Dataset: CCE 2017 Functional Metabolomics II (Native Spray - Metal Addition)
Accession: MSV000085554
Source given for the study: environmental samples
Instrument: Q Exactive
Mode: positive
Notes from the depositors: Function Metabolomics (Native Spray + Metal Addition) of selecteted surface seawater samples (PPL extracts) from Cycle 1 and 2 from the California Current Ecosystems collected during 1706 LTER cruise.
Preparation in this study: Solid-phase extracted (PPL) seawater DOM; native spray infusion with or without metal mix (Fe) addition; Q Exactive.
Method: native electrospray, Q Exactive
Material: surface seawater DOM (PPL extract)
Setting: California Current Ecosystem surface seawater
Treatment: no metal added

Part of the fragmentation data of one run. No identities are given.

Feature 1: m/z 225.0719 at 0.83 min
strong (>30%): 142.035 161.030 119.019 179.040
medium (5-30%): 101.009 160.045 124.024 184.046 137.030
weak (<5%): 202.056 143.019 165.051 207.138

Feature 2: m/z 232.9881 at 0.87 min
strong (>30%): 90.977 104.993
weak (<5%): 214.988

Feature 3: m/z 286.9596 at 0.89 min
strong (>30%): 90.977 218.973
medium (5-30%): 104.993

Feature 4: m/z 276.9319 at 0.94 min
strong (>30%): 80.949
medium (5-30%): 82.946 90.977 245.129
weak (<5%): 259.147 259.106

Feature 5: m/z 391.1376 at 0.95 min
strong (>30%): 391.138 80.949
medium (5-30%): 149.023 373.127 82.945 206.894 90.977 373.168 359.150
weak (<5%): 104.993 359.115 374.165 350.129 329.137

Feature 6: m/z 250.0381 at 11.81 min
strong (>30%): 227.022 229.001
medium (5-30%): 138.055 247.012 227.042 229.022 78.047 233.153 250.037 230.980 92.954 122.105 210.882

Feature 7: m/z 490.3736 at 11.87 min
strong (>30%): 490.372 104.107
medium (5-30%): 132.102
weak (<5%): 86.097

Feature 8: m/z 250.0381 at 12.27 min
strong (>30%): 229.002 227.023 138.055
medium (5-30%): 227.042 247.012 229.021 103.048 89.919 178.090 93.038

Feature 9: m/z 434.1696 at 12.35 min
strong (>30%): 223.064 299.062 167.055 225.043 297.082
medium (5-30%): 149.045 355.071 227.022 281.050 237.080 140.038 285.009 371.102
weak (<5%): 91.058

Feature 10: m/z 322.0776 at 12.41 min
strong (>30%): 299.062
medium (5-30%): 281.051 283.030 151.096 89.060
weak (<5%): 267.000 305.269

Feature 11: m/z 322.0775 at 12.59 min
strong (>30%): 299.062
medium (5-30%): 283.031 281.051
weak (<5%): 266.999

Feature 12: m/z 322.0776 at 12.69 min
strong (>30%): 299.062
medium (5-30%): 281.051 283.031
weak (<5%): 266.999
